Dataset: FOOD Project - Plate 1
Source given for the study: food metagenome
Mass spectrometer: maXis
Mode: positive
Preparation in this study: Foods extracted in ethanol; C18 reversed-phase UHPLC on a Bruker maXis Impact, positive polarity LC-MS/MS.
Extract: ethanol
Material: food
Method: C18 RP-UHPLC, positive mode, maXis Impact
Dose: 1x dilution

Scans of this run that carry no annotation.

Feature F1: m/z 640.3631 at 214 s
86.096; 73 / 120.080; 13 / 130.050; 17 / 147.076; 84 / 246.145; 48 / 247.146; 15 / 254.148; 26 / 282.145; 35 / 367.234; 65 / 368.236; 18 / 395.229; 100 / 396.231; 22 / 466.303; 22 / 494.297; 36

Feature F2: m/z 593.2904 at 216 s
86.096; 19 / 120.081; 18 / 128.106; 100 / 133.060; 31 / 162.090; 19 / 229.168; 18 / 234.108; 22 / 244.129; 20 / 257.162; 16 / 273.120; 25 / 275.174; 70 / 285.158; 17 / 303.171; 21 / 360.192; 39

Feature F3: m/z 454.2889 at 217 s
70.065; 33 / 115.086; 31 / 169.133; 22 / 198.122; 18 / 226.118; 43 / 239.149; 100 / 240.153; 18 / 242.149; 20 / 256.175; 63 / 327.249; 41 / 340.184; 23 / 355.245; 53 / 357.209; 21 / 381.223; 23

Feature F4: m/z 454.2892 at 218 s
70.066; 42 / 115.086; 36 / 169.133; 32 / 197.128; 22 / 226.118; 38 / 239.150; 100 / 242.149; 26 / 243.134; 24 / 256.177; 67 / 327.250; 33 / 340.185; 31 / 355.243; 82 / 357.214; 18 / 381.222; 27

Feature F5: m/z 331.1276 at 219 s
118.064; 16 / 130.065; 10 / 142.063; 5 / 144.080; 31 / 146.059; 100 / 147.063; 9 / 156.081; 15 / 168.079; 6 / 170.060; 8 / 188.070; 83 / 189.077; 6 / 266.210; 6 / 284.220; 6 / 331.129; 7

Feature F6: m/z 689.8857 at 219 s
86.096; 7 / 130.051; 9 / 147.076; 16 / 211.142; 7 / 226.118; 14 / 234.108; 18 / 339.199; 7 / 341.219; 8 / 354.175; 14 / 514.300; 8 / 560.303; 8 / 575.280; 13 / 688.286; 21 / 688.361; 100

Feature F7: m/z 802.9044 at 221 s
101.070; 22 / 147.075; 26 / 169.134; 23 / 226.117; 20 / 234.109; 26 / 240.099; 23 / 244.128; 21 / 354.174; 32 / 368.154; 60 / 478.228; 17 / 536.284; 22 / 564.275; 41 / 575.281; 100 / 576.278; 28

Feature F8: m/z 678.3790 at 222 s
70.066; 11 / 147.077; 38 / 183.149; 65 / 211.144; 33 / 260.161; 23 / 296.234; 11 / 357.213; 100 / 358.213; 14 / 391.232; 29 / 419.229; 28 / 470.298; 13 / 504.316; 21 / 505.320; 12 / 532.313; 21

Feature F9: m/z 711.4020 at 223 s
101.070; 11 / 214.154; 6 / 240.098; 22 / 257.124; 9 / 340.160; 8 / 351.130; 8 / 368.155; 100 / 369.159; 20 / 453.245; 22 / 454.248; 5 / 481.240; 39 / 482.242; 10 / 580.307; 13 / 581.308; 5

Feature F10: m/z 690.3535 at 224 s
101.071; 32 / 169.133; 65 / 185.093; 27 / 197.127; 32 / 222.089; 38 / 226.118; 75 / 240.098; 50 / 253.118; 41 / 257.124; 34 / 322.211; 29 / 350.170; 82 / 354.177; 100 / 368.155; 85 / 564.275; 54

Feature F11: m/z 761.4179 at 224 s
136.075; 94 / 208.107; 34 / 242.149; 45 / 249.159; 25 / 260.160; 28 / 344.160; 29 / 372.155; 36 / 389.181; 34 / 457.243; 45 / 485.238; 28 / 502.265; 27 / 743.407; 100 / 744.408; 48 / 761.417; 99

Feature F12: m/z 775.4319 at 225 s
141.102; 25 / 169.097; 48 / 245.128; 26 / 316.165; 96 / 385.186; 31 / 387.202; 59 / 403.197; 25 / 456.223; 46 / 474.234; 50 / 559.322; 33 / 569.307; 61 / 587.317; 50 / 686.386; 36 / 775.433; 100

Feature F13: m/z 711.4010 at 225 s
101.070; 8 / 226.119; 7 / 240.096; 24 / 244.127; 10 / 257.124; 10 / 340.158; 8 / 341.183; 12 / 368.156; 100 / 369.159; 17 / 453.245; 15 / 481.238; 30 / 580.309; 7 / 709.323; 11 / 709.818; 7

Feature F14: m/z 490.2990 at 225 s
137.096; 54 / 139.111; 17 / 145.101; 33 / 159.116; 17 / 173.096; 17 / 177.127; 95 / 191.106; 17 / 219.138; 28 / 311.198; 18 / 329.212; 26 / 331.080; 29 / 357.207; 29 / 439.281; 36 / 457.294; 100

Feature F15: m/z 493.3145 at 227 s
137.096; 51 / 145.102; 40 / 159.118; 26 / 173.096; 33 / 177.127; 100 / 179.142; 26 / 191.107; 26 / 219.138; 55 / 329.209; 46 / 331.080; 75 / 357.205; 34 / 439.282; 29 / 457.293; 95 / 458.297; 35

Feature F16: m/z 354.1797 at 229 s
84.045; 8 / 107.051; 7 / 138.057; 5 / 144.080; 5 / 197.126; 5 / 213.098; 9 / 239.105; 31 / 240.108; 12 / 307.200; 6 / 308.171; 7 / 310.147; 5 / 352.217; 6 / 352.255; 11 / 354.181; 100

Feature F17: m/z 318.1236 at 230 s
120.080; 4 / 155.061; 4 / 161.071; 4 / 228.105; 4 / 275.099; 3 / 290.126; 5 / 300.118; 4 / 303.096; 25 / 304.106; 10 / 316.114; 4 / 318.124; 100

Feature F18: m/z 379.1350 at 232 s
127.039; 8 / 151.123; 46 / 156.137; 10 / 167.119; 10 / 179.118; 30 / 183.149; 20 / 207.113; 100 / 208.128; 11 / 216.076; 32 / 217.082; 22 / 236.127; 10 / 254.137; 17 / 278.185; 8 / 379.136; 68

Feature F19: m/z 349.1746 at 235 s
86.097; 4 / 120.079; 3 / 134.048; 3 / 135.054; 14 / 146.060; 3 / 147.055; 4 / 175.115; 4 / 203.115; 6 / 217.114; 4 / 235.109; 8 / 249.123; 81 / 250.128; 13 / 347.196; 4 / 349.173; 100

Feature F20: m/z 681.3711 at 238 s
86.096; 27 / 115.087; 21 / 120.080; 26 / 130.049; 42 / 147.076; 78 / 183.148; 22 / 217.081; 41 / 226.119; 93 / 234.107; 100 / 339.203; 44 / 444.244; 46 / 467.259; 53 / 575.280; 22 / 595.317; 55

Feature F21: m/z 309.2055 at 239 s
107.071; 14 / 108.043; 20 / 123.067; 15 / 156.012; 24 / 156.076; 47 / 190.122; 12 / 216.137; 23 / 234.148; 21 / 244.205; 15 / 245.105; 14 / 272.200; 75 / 273.202; 15 / 290.210; 100 / 291.215; 27

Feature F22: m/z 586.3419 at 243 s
86.096; 50 / 148.060; 6 / 185.164; 15 / 199.144; 7 / 199.179; 5 / 213.159; 7 / 227.138; 100 / 227.172; 4 / 228.141; 12 / 247.129; 15 / 312.227; 15 / 340.222; 42 / 341.223; 8 / 439.290; 5

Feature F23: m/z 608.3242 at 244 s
70.066; 3 / 86.097; 3 / 120.081; 6 / 147.074; 5 / 226.117; 4 / 227.136; 3 / 287.116; 3 / 380.214; 9 / 433.277; 18 / 461.281; 3 / 479.283; 20 / 480.288; 4 / 590.318; 4 / 608.324; 100

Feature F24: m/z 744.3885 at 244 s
136.075; 100 / 209.091; 18 / 242.149; 51 / 243.134; 30 / 249.159; 37 / 260.160; 37 / 277.154; 17 / 344.160; 38 / 372.155; 41 / 405.211; 17 / 457.243; 51 / 485.237; 41 / 502.261; 18 / 613.295; 24

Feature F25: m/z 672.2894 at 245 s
120.079; 11 / 177.054; 65 / 189.088; 9 / 226.117; 8 / 248.129; 14 / 312.120; 19 / 330.130; 18 / 408.143; 39 / 409.147; 9 / 443.212; 12 / 479.214; 17 / 496.239; 18 / 670.285; 9 / 672.291; 100

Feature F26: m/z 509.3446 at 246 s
109.101; 36 / 135.116; 35 / 145.101; 44 / 153.127; 37 / 173.095; 28 / 173.132; 31 / 193.159; 100 / 219.137; 91 / 311.200; 46 / 329.209; 67 / 339.196; 27 / 357.204; 80 / 371.220; 44 / 473.323; 61

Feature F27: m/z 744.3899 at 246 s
86.097; 16 / 136.075; 100 / 209.093; 20 / 242.149; 39 / 243.133; 20 / 249.157; 29 / 260.162; 30 / 277.155; 14 / 344.160; 33 / 372.154; 35 / 457.241; 40 / 485.239; 29 / 502.264; 15 / 613.294; 19

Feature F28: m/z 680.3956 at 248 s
86.095; 13 / 115.086; 10 / 120.082; 8 / 159.091; 8 / 198.124; 18 / 226.118; 51 / 242.148; 10 / 243.136; 11 / 244.128; 10 / 260.157; 15 / 340.188; 18 / 357.211; 100 / 358.217; 20 / 677.305; 9

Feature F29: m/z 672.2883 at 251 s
145.028; 9 / 156.075; 3 / 177.054; 72 / 178.058; 6 / 234.112; 100 / 235.115; 15 / 479.215; 8 / 480.216; 3 / 496.243; 35 / 497.246; 12 / 520.288; 4 / 655.265; 5 / 670.273; 6 / 672.288; 94

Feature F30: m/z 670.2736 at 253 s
145.028; 9 / 177.054; 70 / 178.056; 9 / 234.114; 6 / 248.127; 16 / 378.094; 6 / 406.126; 40 / 407.130; 9 / 423.152; 7 / 477.200; 21 / 478.200; 8 / 494.225; 22 / 495.231; 8 / 670.272; 100

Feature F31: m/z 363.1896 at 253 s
95.085; 3 / 128.042; 2 / 135.053; 7 / 139.113; 3 / 149.096; 2 / 153.128; 2 / 185.041; 4 / 192.052; 3 / 203.054; 19 / 203.120; 2 / 249.122; 44 / 250.124; 6 / 261.129; 4 / 363.189; 100

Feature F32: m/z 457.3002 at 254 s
72.081; 27 / 86.096; 100 / 114.054; 13 / 120.083; 8 / 132.100; 11 / 185.164; 25 / 199.145; 11 / 202.108; 6 / 213.162; 7 / 227.138; 71 / 228.141; 11 / 231.168; 19 / 366.203; 6 / 421.210; 7

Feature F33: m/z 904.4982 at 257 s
211.142; 33 / 263.101; 26 / 324.227; 24 / 380.157; 26 / 410.172; 49 / 441.306; 100 / 449.119; 38 / 620.305; 27 / 820.460; 32 / 850.467; 79 / 851.467; 44 / 886.487; 49 / 887.494; 32 / 904.499; 36

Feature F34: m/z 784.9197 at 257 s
166.053; 52 / 199.108; 21 / 227.102; 41 / 265.121; 52 / 298.176; 35 / 326.171; 28 / 397.243; 47 / 455.261; 18 / 491.215; 100 / 492.218; 28 / 496.312; 46 / 497.313; 16 / 583.320; 45 / 584.324; 22

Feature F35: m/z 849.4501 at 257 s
166.054; 31 / 227.101; 23 / 265.121; 45 / 296.197; 29 / 326.171; 22 / 395.261; 23 / 409.208; 22 / 491.216; 100 / 492.218; 17 / 525.302; 31 / 583.324; 43 / 606.358; 24 / 624.368; 62 / 625.369; 19

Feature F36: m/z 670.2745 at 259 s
120.080; 3 / 145.029; 8 / 177.054; 62 / 178.057; 8 / 234.112; 100 / 235.116; 17 / 420.143; 10 / 477.198; 14 / 478.202; 3 / 494.226; 43 / 495.229; 14 / 653.240; 6 / 654.249; 4 / 670.272; 96

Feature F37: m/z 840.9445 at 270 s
169.133; 36 / 227.102; 48 / 296.197; 36 / 310.138; 32 / 326.170; 40 / 381.210; 44 / 409.205; 100 / 475.220; 41 / 491.213; 38 / 508.274; 90 / 509.276; 31 / 583.320; 75 / 607.344; 30 / 624.368; 40

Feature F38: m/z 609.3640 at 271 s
86.096; 21 / 136.075; 100 / 137.078; 12 / 143.116; 9 / 171.113; 7 / 193.097; 11 / 249.158; 13 / 288.199; 14 / 326.181; 7 / 334.172; 27 / 371.186; 9 / 401.283; 16 / 514.371; 12 / 609.357; 6

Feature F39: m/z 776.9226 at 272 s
150.059; 19 / 199.107; 44 / 227.101; 100 / 249.126; 24 / 298.176; 40 / 326.169; 47 / 397.244; 47 / 398.246; 16 / 455.261; 22 / 475.219; 67 / 476.224; 20 / 496.312; 61 / 583.319; 56 / 584.322; 17

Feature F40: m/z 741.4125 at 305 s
227.116; 9 / 231.169; 5 / 255.112; 44 / 256.115; 6 / 283.106; 93 / 284.108; 16 / 380.158; 100 / 381.161; 27 / 413.156; 5 / 465.247; 9 / 493.241; 27 / 494.244; 9 / 599.499; 3 / 606.326; 7

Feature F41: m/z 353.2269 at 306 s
70.065; 8 / 109.100; 7 / 116.070; 26 / 123.115; 8 / 139.074; 8 / 149.131; 9 / 151.150; 9 / 195.139; 18 / 196.135; 9 / 247.083; 10 / 306.197; 10 / 351.162; 7 / 351.210; 67 / 353.228; 100

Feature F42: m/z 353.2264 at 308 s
103.054; 4 / 109.099; 8 / 116.070; 13 / 139.075; 5 / 149.132; 6 / 151.145; 4 / 167.141; 4 / 195.137; 8 / 247.083; 4 / 306.203; 9 / 334.201; 4 / 335.212; 3 / 351.210; 29 / 353.228; 100

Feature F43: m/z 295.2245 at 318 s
79.055; 9 / 95.086; 10 / 105.068; 8 / 107.087; 11 / 109.101; 12 / 121.102; 7 / 137.097; 8 / 149.134; 8 / 151.112; 8 / 177.125; 7 / 224.044; 10 / 277.214; 8 / 282.052; 100 / 283.053; 11

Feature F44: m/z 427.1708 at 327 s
86.096; 8 / 133.063; 8 / 167.069; 6 / 172.075; 9 / 201.051; 12 / 216.074; 100 / 217.078; 17 / 268.190; 5 / 362.305; 7 / 380.313; 38 / 381.323; 14 / 424.302; 12 / 425.306; 6 / 427.168; 50

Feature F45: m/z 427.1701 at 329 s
86.097; 10 / 132.102; 6 / 133.065; 15 / 172.068; 6 / 176.045; 6 / 189.102; 6 / 201.051; 9 / 203.051; 5 / 216.075; 100 / 217.080; 14 / 292.228; 9 / 380.311; 18 / 424.307; 12 / 427.168; 48

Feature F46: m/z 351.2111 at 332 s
81.069; 5 / 135.114; 5 / 349.191; 5 / 351.212; 100

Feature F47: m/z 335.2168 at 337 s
93.069; 1 / 95.084; 2 / 105.070; 1 / 145.018; 1 / 163.028; 1 / 263.127; 2 / 264.134; 1 / 281.140; 13 / 282.144; 6 / 285.133; 1 / 299.147; 2 / 333.170; 2 / 333.199; 2 / 335.217; 100

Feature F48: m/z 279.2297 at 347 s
67.054; 27 / 79.054; 20 / 81.070; 67 / 91.054; 21 / 93.070; 46 / 95.085; 100 / 105.068; 21 / 107.084; 22 / 109.100; 41 / 119.084; 25 / 121.100; 27 / 131.083; 22 / 133.099; 21 / 147.115; 41

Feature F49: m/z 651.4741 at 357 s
333.200; 3 / 335.216; 100 / 336.220; 53 / 337.232; 92 / 338.235; 20 / 339.241; 3

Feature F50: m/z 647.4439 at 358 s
333.201; 5 / 335.217; 100 / 336.220; 17 / 337.232; 48 / 338.235; 6

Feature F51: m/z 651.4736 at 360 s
334.201; 2 / 335.217; 67 / 336.219; 17 / 337.232; 100 / 338.236; 20 / 339.243; 3

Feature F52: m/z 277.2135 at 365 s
86.096; 14 / 104.105; 40 / 112.989; 15 / 124.999; 28 / 131.001; 23 / 136.930; 21 / 154.941; 22 / 172.951; 17 / 180.956; 16 / 184.072; 100 / 190.962; 18 / 198.966; 29 / 216.976; 29 / 228.976; 13

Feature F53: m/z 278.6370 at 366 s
86.096; 15 / 104.106; 47 / 112.990; 17 / 124.999; 25 / 131.001; 22 / 136.930; 18 / 149.010; 15 / 154.940; 16 / 172.951; 15 / 180.955; 22 / 184.072; 100 / 198.966; 24 / 216.976; 31 / 228.976; 17

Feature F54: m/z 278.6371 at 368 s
104.106; 47 / 124.999; 26 / 131.000; 30 / 136.930; 24 / 149.011; 27 / 154.941; 15 / 172.952; 29 / 180.956; 19 / 184.072; 100 / 190.962; 20 / 198.965; 38 / 216.976; 33 / 228.976; 20 / 277.132; 27

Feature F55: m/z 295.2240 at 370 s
81.069; 31 / 91.054; 26 / 93.069; 43 / 95.084; 27 / 105.068; 49 / 107.084; 49 / 109.063; 28 / 121.064; 34 / 131.084; 48 / 133.100; 54 / 147.115; 33 / 159.115; 30 / 275.164; 28 / 275.198; 100

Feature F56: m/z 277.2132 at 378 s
86.096; 26 / 93.068; 14 / 104.105; 27 / 124.998; 78 / 136.930; 19 / 154.940; 18 / 172.952; 16 / 180.956; 13 / 181.025; 15 / 184.072; 100 / 190.961; 20 / 198.966; 22 / 216.976; 29 / 240.096; 31

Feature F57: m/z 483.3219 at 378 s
86.096; 5 / 104.106; 22 / 124.998; 6 / 184.071; 100 / 185.075; 5 / 258.107; 3 / 299.255; 6 / 464.309; 4 / 483.323; 4

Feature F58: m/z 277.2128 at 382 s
79.054; 47 / 91.053; 42 / 93.069; 78 / 104.105; 48 / 107.084; 37 / 124.999; 43 / 136.930; 54 / 154.940; 76 / 172.951; 52 / 184.070; 100 / 190.961; 41 / 198.966; 31 / 210.965; 31 / 228.977; 33

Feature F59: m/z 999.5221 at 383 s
104.106; 5 / 184.071; 11 / 502.322; 3 / 520.333; 100 / 521.336; 28 / 522.339; 5 / 935.523; 3 / 999.522; 5

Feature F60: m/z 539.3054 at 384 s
86.095; 7 / 104.105; 52 / 146.980; 17 / 184.071; 10 / 337.200; 6 / 337.268; 17 / 338.272; 3 / 473.191; 9 / 483.241; 100 / 484.245; 16 / 502.322; 10 / 503.325; 3 / 509.770; 4 / 539.306; 7

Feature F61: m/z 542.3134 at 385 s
86.095; 7 / 104.106; 47 / 105.109; 3 / 124.998; 6 / 146.980; 11 / 184.071; 100 / 185.074; 5 / 258.106; 3 / 337.269; 8 / 483.241; 60 / 484.245; 16 / 502.323; 3 / 526.321; 4 / 542.314; 10

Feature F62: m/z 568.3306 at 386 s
86.095; 5 / 104.106; 26 / 124.998; 6 / 184.071; 100 / 185.074; 7 / 258.106; 3 / 507.241; 6 / 550.322; 4 / 568.332; 22

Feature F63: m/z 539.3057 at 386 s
86.095; 9 / 104.106; 62 / 124.998; 4 / 146.980; 19 / 184.071; 50 / 240.097; 3 / 337.201; 4 / 337.269; 15 / 473.190; 7 / 483.241; 100 / 484.245; 16 / 502.322; 8 / 509.769; 3 / 539.306; 6

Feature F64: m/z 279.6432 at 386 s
86.095; 15 / 104.105; 47 / 112.990; 23 / 124.997; 24 / 131.000; 16 / 136.929; 18 / 149.012; 12 / 154.940; 17 / 172.949; 14 / 180.955; 23 / 184.071; 100 / 198.966; 23 / 216.976; 31 / 228.976; 16

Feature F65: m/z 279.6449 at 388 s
81.069; 60 / 86.095; 25 / 95.085; 44 / 104.105; 39 / 112.989; 26 / 124.998; 37 / 131.000; 83 / 149.010; 68 / 154.940; 25 / 162.947; 25 / 167.020; 26 / 184.070; 100 / 198.965; 43 / 228.974; 25

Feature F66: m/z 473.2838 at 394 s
91.053; 16 / 105.068; 19 / 119.085; 11 / 131.083; 14 / 133.100; 9 / 143.085; 8 / 145.100; 13 / 173.131; 8 / 194.999; 10 / 313.271; 36 / 415.214; 9 / 433.229; 100 / 434.232; 13 / 449.195; 8

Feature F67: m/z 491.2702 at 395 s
86.095; 6 / 104.106; 26 / 124.998; 8 / 184.071; 100 / 258.106; 3 / 313.269; 6 / 478.322; 4

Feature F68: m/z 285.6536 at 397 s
86.096; 18 / 104.106; 48 / 112.988; 21 / 124.998; 17 / 131.001; 23 / 136.929; 18 / 149.010; 24 / 154.940; 15 / 172.949; 20 / 180.954; 18 / 184.071; 100 / 190.961; 17 / 198.966; 20 / 216.973; 31

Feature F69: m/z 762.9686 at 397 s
86.095; 6 / 104.106; 100 / 105.109; 7 / 184.071; 9 / 313.269; 7 / 459.241; 20 / 478.323; 16 / 485.771; 9 / 496.332; 10 / 515.307; 44 / 515.810; 26 / 516.311; 6 / 518.316; 22 / 762.969; 28

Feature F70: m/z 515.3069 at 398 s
86.096; 7 / 104.106; 43 / 146.980; 19 / 184.071; 18 / 293.206; 3 / 313.270; 23 / 314.271; 3 / 459.243; 100 / 460.246; 15 / 478.325; 3

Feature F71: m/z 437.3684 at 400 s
89.059; 24 / 95.084; 27 / 121.101; 26 / 133.085; 22 / 135.115; 25 / 140.066; 100 / 149.130; 24 / 189.162; 18 / 201.160; 20 / 215.177; 24 / 384.319; 20 / 385.308; 48 / 402.331; 31 / 403.319; 36

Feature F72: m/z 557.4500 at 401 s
109.101; 6 / 119.084; 7 / 133.099; 5 / 161.130; 9 / 175.146; 8 / 184.071; 6 / 187.147; 5 / 279.228; 7 / 303.229; 5 / 317.244; 7 / 521.427; 9 / 539.440; 13 / 540.441; 5 / 557.450; 100

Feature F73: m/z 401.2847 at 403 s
71.086; 10 / 81.033; 27 / 81.069; 21 / 83.085; 11 / 85.028; 19 / 95.085; 42 / 97.027; 20 / 99.044; 15 / 109.028; 26 / 109.101; 20 / 127.038; 27 / 239.232; 16 / 384.303; 8 / 401.282; 100

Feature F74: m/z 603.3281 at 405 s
104.107; 3 / 145.049; 4 / 164.069; 4 / 185.040; 11 / 203.050; 37 / 244.034; 4 / 308.217; 9 / 310.149; 3 / 423.266; 38 / 424.268; 9 / 441.277; 69 / 442.279; 20 / 485.260; 3 / 603.328; 100

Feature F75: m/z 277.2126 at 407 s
79.053; 43 / 81.069; 72 / 91.052; 39 / 93.069; 71 / 95.085; 60 / 104.106; 83 / 121.099; 39 / 130.999; 41 / 135.113; 46 / 149.008; 39 / 154.940; 44 / 184.070; 100 / 198.966; 38 / 216.976; 51

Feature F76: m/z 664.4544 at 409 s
89.059; 40 / 121.063; 24 / 133.084; 89 / 147.079; 18 / 165.089; 31 / 177.110; 42 / 209.115; 13 / 233.187; 76 / 277.213; 100 / 278.217; 19 / 321.239; 15 / 647.427; 36 / 648.432; 14 / 664.454; 50

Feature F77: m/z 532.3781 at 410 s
89.059; 43 / 121.063; 49 / 133.084; 72 / 147.079; 30 / 165.089; 50 / 177.111; 32 / 209.114; 20 / 233.187; 100 / 234.191; 17 / 263.235; 32 / 277.213; 84 / 278.216; 18 / 403.228; 35 / 515.351; 28

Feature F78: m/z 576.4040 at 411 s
89.059; 47 / 121.063; 33 / 133.084; 84 / 147.079; 26 / 165.089; 44 / 177.110; 37 / 209.115; 20 / 233.187; 88 / 234.190; 14 / 277.213; 100 / 278.215; 21 / 447.253; 22 / 559.378; 31 / 576.404; 17

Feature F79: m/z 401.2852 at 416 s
71.086; 4 / 81.033; 9 / 81.069; 4 / 85.026; 12 / 95.085; 5 / 97.004; 3 / 97.028; 100 / 98.031; 7 / 99.042; 6 / 109.026; 11 / 123.113; 3 / 127.039; 13 / 283.261; 69 / 284.265; 13

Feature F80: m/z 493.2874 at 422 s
85.100; 9 / 95.084; 23 / 104.105; 17 / 109.100; 15 / 123.116; 11 / 137.130; 8 / 155.010; 13 / 184.071; 70 / 239.234; 73 / 240.240; 19 / 313.269; 100 / 314.274; 20 / 331.279; 18 / 339.285; 13

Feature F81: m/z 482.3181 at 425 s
83.086; 5 / 95.083; 8 / 97.099; 7 / 125.095; 10 / 189.111; 8 / 227.197; 5 / 277.213; 7 / 293.209; 7 / 310.308; 40 / 311.312; 10 / 313.272; 6 / 339.282; 5 / 341.299; 100 / 342.305; 29

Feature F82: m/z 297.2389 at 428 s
79.054; 38 / 81.032; 29 / 81.069; 63 / 91.053; 34 / 93.068; 30 / 95.085; 81 / 99.079; 32 / 105.069; 56 / 107.084; 30 / 109.099; 37 / 121.099; 33 / 147.115; 100 / 151.111; 30 / 169.120; 50

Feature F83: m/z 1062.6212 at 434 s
104.106; 2 / 184.072; 1 / 487.275; 1 / 524.364; 3 / 525.368; 1 / 541.327; 1 / 543.338; 1 / 546.346; 6 / 547.349; 1 / 1041.643; 1 / 1042.645; 1 / 1062.622; 100

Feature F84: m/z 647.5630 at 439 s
133.085; 4 / 184.071; 4 / 263.235; 4 / 306.276; 6 / 307.258; 8 / 321.236; 5 / 324.286; 92 / 325.289; 20 / 335.214; 4 / 343.260; 7 / 346.267; 100 / 347.231; 6 / 347.271; 22 / 645.424; 5

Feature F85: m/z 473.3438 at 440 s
112.027; 19 / 130.998; 8 / 149.009; 8 / 167.018; 10 / 217.125; 30 / 223.048; 19 / 285.166; 10 / 303.179; 44 / 304.182; 10 / 322.226; 19 / 322.727; 12 / 359.204; 19 / 377.220; 19 / 473.339; 100

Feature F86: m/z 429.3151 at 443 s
71.085; 8 / 81.069; 11 / 83.085; 7 / 85.100; 11 / 95.085; 23 / 97.028; 30 / 97.099; 11 / 99.043; 21 / 109.027; 16 / 109.099; 11 / 123.115; 8 / 127.037; 20 / 285.276; 6 / 429.313; 100

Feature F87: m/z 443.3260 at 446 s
91.054; 1 / 95.082; 1 / 109.099; 1 / 123.043; 19 / 124.045; 2 / 136.074; 10 / 147.044; 1 / 165.052; 9 / 182.077; 4 / 278.244; 1 / 426.312; 1 / 440.303; 1 / 441.308; 5 / 443.328; 100

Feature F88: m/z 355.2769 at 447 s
109.100; 3 / 131.085; 3 / 338.340; 11 / 339.343; 2 / 353.256; 3 / 355.277; 100

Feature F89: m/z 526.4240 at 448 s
85.100; 13 / 89.058; 36 / 104.105; 19 / 113.129; 6 / 133.084; 69 / 177.110; 35 / 184.071; 100 / 239.146; 7 / 283.173; 7 / 327.197; 31 / 506.355; 8 / 509.398; 17 / 510.403; 5 / 524.366; 21

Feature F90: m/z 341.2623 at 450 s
97.102; 3 / 280.263; 4 / 283.221; 3 / 283.259; 63 / 284.263; 10 / 298.273; 7 / 299.273; 2 / 341.261; 100

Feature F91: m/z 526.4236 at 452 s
71.085; 9 / 85.101; 18 / 89.058; 53 / 104.106; 13 / 133.084; 100 / 134.089; 7 / 177.109; 40 / 183.207; 9 / 184.071; 74 / 221.138; 9 / 327.196; 46 / 328.198; 10 / 509.399; 19 / 524.362; 19
